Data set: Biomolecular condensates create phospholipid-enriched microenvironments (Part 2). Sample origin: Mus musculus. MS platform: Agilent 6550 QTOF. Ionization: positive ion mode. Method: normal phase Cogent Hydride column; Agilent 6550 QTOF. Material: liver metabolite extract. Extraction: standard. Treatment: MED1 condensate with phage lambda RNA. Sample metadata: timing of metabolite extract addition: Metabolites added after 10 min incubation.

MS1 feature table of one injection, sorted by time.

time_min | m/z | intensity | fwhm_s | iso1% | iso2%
26.60 | 196.1 | 5.0e3 | 8 | - | -
26.60 | 252.2 | 4.8e3 | 8 | - | -
26.60 | 166.1 | 4.8e3 | 6 | - | -
26.60 | 218.1 | 4.8e3 | 4 | - | -
26.60 | 209.0 | 4.5e3 | 8 | - | -
26.60 | 209.0 | 4.5e3 | 11 | - | -
26.60 | 207.2 | 4.3e3 | 7 | - | -
26.60 | 209.1 | 4.0e3 | 4 | - | -
26.60 | 182.1 | 3.8e3 | 10 | - | -
26.60 | 248.2 | 3.8e3 | 5 | - | -
26.60 | 85.0 | 3.6e3 | 8 | - | -
26.60 | 168.1 | 3.4e3 | 4 | - | -
26.60 | 368.0 | 3.2e3 | 12 | - | -
26.60 | 141.1 | 3.1e3 | 11 | - | -
26.60 | 240.2 | 2.9e3 | 9 | - | -
26.61 | 155.1 | 3.2e4 | 4 | 20 | 22
26.61 | 124.1 | 2.8e4 | 4 | - | -
26.61 | 115.1 | 2.6e4 | 6 | - | -
26.61 | 88.1 | 2.4e4 | 6 | - | -
26.61 | 246.2 | 1.9e4 | 9 | - | -
26.61 | 110.1 | 1.9e4 | 5 | - | -
26.61 | 128.1 | 1.8e4 | 5 | - | -
26.61 | 123.1 | 1.5e4 | 4 | - | -
26.61 | 142.1 | 1.5e4 | 5 | - | -
26.61 | 126.1 | 1.4e4 | 7 | - | -
26.61 | 116.1 | 1.3e4 | 8 | - | -
26.61 | 154.1 | 1.2e4 | 6 | - | -
26.61 | 850.9 | 1.2e4 | 12 | 32 | -
26.61 | 188.2 | 1.1e4 | 4 | - | -
26.61 | 223.1 | 1.0e4 | 5 | - | -
26.61 | 168.1 | 7.2e3 | 7 | - | -
26.61 | 95.0 | 7.0e3 | 7 | - | -
26.61 | 852.9 | 6.2e3 | 11 | - | -
26.61 | 182.2 | 5.8e3 | 6 | - | -
26.61 | 133.1 | 5.6e3 | 7 | - | -
26.61 | 421.9 | 5.6e3 | 14 | - | -
26.61 | 84.1 | 4.5e3 | 13 | - | -
26.61 | 181.1 | 4.3e3 | 8 | - | -
26.61 | 151.1 | 4.3e3 | 9 | - | -
26.61 | 142.1 | 2.9e3 | 8 | - | -
26.61 | 144.1 | 2.8e3 | 9 | - | -
26.61 | 167.1 | 2.5e3 | 10 | - | -
26.63 | 265.1 | 2.4e4 | 6 | - | -
26.63 | 189.2 | 1.4e4 | 7 | - | -
26.63 | 164.1 | 7.7e3 | 9 | - | -
26.63 | 298.2 | 6.7e3 | 6 | - | -
26.63 | 98.1 | 4.9e3 | 7 | - | -
26.63 | 277.1 | 4.9e3 | 15 | - | -
26.63 | 114.1 | 4.2e3 | 6 | - | -
26.63 | 292.2 | 4.2e3 | 7 | - | -
26.63 | 239.2 | 3.2e3 | 9 | - | -
26.63 | 299.2 | 2.8e3 | 6 | - | -
26.65 | 100.1 | 1.2e4 | 13 | - | -
26.65 | 320.2 | 6.0e3 | 8 | - | -
26.65 | 834.9 | 4.1e3 | 12 | - | -
26.65 | 321.2 | 3.9e3 | 5 | - | -
26.65 | 213.2 | 3.8e3 | 7 | - | -
26.65 | 259.2 | 3.7e3 | 7 | - | -
26.65 | 381.2 | 3.4e3 | 14 | - | -
26.65 | 181.2 | 3.3e3 | 8 | - | -
26.66 | 383.3 | 1.5e4 | 21 | 25 | 19
26.66 | 812.9 | 7.6e3 | 9 | 27 | -
26.66 | 777.0 | 7.2e3 | 11 | - | -
26.66 | 739.0 | 6.3e3 | 9 | - | -
26.66 | 269.2 | 2.6e3 | 8 | - | -
26.68 | 775.0 | 1.4e4 | 10 | 38 | -
26.68 | 357.3 | 4.1e3 | 6 | - | -
26.68 | 329.2 | 3.7e3 | 6 | - | -
26.68 | 796.9 | 3.4e3 | 6 | - | -
26.68 | 814.9 | 3.4e3 | 10 | - | -
26.68 | 355.0 | 2.8e3 | 6 | - | -
26.70 | 737.0 | 1.9e4 | 9 | 32 | -
26.70 | 153.1 | 1.1e4 | 8 | - | -
26.70 | 461.4 | 1.1e4 | 36 | - | -
26.70 | 384.0 | 1.0e4 | 22 | 33 | -
26.70 | 311.3 | 3.2e3 | 5 | - | -
26.70 | 399.3 | 3.1e3 | 8 | - | -
26.70 | 231.2 | 2.1e3 | 4 | - | -
26.70 | 722.0 | 2.1e3 | 4 | - | -
26.71 | 129.1 | 1.0e4 | 12 | - | -
26.71 | 192.1 | 1.0e4 | 13 | - | -
26.71 | 180.1 | 7.1e3 | 8 | - | -
26.71 | 759.0 | 6.8e3 | 8 | - | -
26.71 | 86.1 | 6.6e3 | 4 | - | -
26.71 | 1067.1 | 4.7e3 | 8 | - | -
26.71 | 421.3 | 4.4e3 | 9 | - | -
26.71 | 113.1 | 3.9e3 | 6 | - | -
26.71 | 413.3 | 3.4e3 | 7 | - | -
26.71 | 421.3 | 3.4e3 | 6 | - | -
26.71 | 231.1 | 3.4e3 | 5 | - | -
26.71 | 383.3 | 2.9e3 | 6 | - | -
26.71 | 1069.1 | 2.5e3 | 4 | - | -
26.73 | 699.1 | 2.7e4 | 13 | 25 | 22
26.73 | 247.1 | 1.6e4 | 9 | - | -
26.73 | 449.3 | 1.4e4 | 22 | 28 | -
26.73 | 259.1 | 8.8e3 | 7 | - | -
26.73 | 385.3 | 4.1e3 | 9 | - | -
26.73 | 186.1 | 3.6e3 | 8 | - | -
26.73 | 344.0 | 3.6e3 | 9 | - | -
26.73 | 371.3 | 3.4e3 | 17 | - | -
26.73 | 273.2 | 3.0e3 | 8 | - | -
26.75 | 462.1 | 1.3e4 | 5 | - | -
26.75 | 1029.1 | 1.0e4 | 10 | 40 | -
26.75 | 721.0 | 7.4e3 | 9 | - | -
26.75 | 433.2 | 5.3e3 | 5 | - | -
26.75 | 283.3 | 5.1e3 | 9 | - | -
26.75 | 675.1 | 4.8e3 | 7 | - | -
26.75 | 343.3 | 3.9e3 | 8 | - | -
26.75 | 243.2 | 3.9e3 | 16 | - | -
26.75 | 349.0 | 3.8e3 | 8 | - | -
26.75 | 227.2 | 3.1e3 | 12 | - | -
26.76 | 350.2 | 2.3e4 | 7 | - | -
26.76 | 285.2 | 6.3e3 | 8 | - | -
26.76 | 109.1 | 5.5e3 | 8 | - | -
26.76 | 1013.1 | 5.5e3 | 7 | - | -
26.76 | 993.1 | 5.4e3 | 6 | - | -
26.76 | 429.4 | 4.4e3 | 9 | - | -
26.78 | 119.1 | 1.7e4 | 30 | - | -
26.78 | 991.1 | 1.4e4 | 17 | - | -
26.78 | 683.1 | 1.3e4 | 16 | - | -
26.78 | 215.2 | 5.7e3 | 11 | - | -
26.81 | 663.1 | 1.5e4 | 20 | - | -
26.88 | 334.1 | 1.9e4 | 25 | - | -
26.88 | 662.1 | 1.6e4 | 22 | - | -
26.88 | 975.2 | 1.1e4 | 14 | - | -
26.91 | 269.2 | 1.1e4 | 18 | - | -
27.00 | 225.1 | 1.4e4 | 24 | - | -
27.09 | 222.1 | 2.2e4 | 106 | - | -
27.11 | 204.1 | 1.5e4 | 27 | - | -
27.13 | 227.2 | 1.3e4 | 27 | - | -
27.18 | 306.1 | 1.4e4 | 25 | - | -
27.21 | 317.1 | 1.6e4 | 54 | - | -
27.24 | 420.3 | 1.6e4 | 41 | - | -
27.28 | 203.1 | 1.4e4 | 38 | - | -
27.31 | 968.1 | 1.8e4 | 51 | - | -
27.41 | 325.2 | 1.6e4 | 46 | - | -
27.44 | 317.1 | 2.9e4 | 52 | - | -
27.49 | 310.1 | 1.7e4 | 50 | - | -
27.59 | 638.1 | 1.7e4 | 52 | - | -
27.76 | 317.1 | 2.7e4 | 18 | - | -
27.77 | 239.1 | 1.8e4 | 69 | - | -
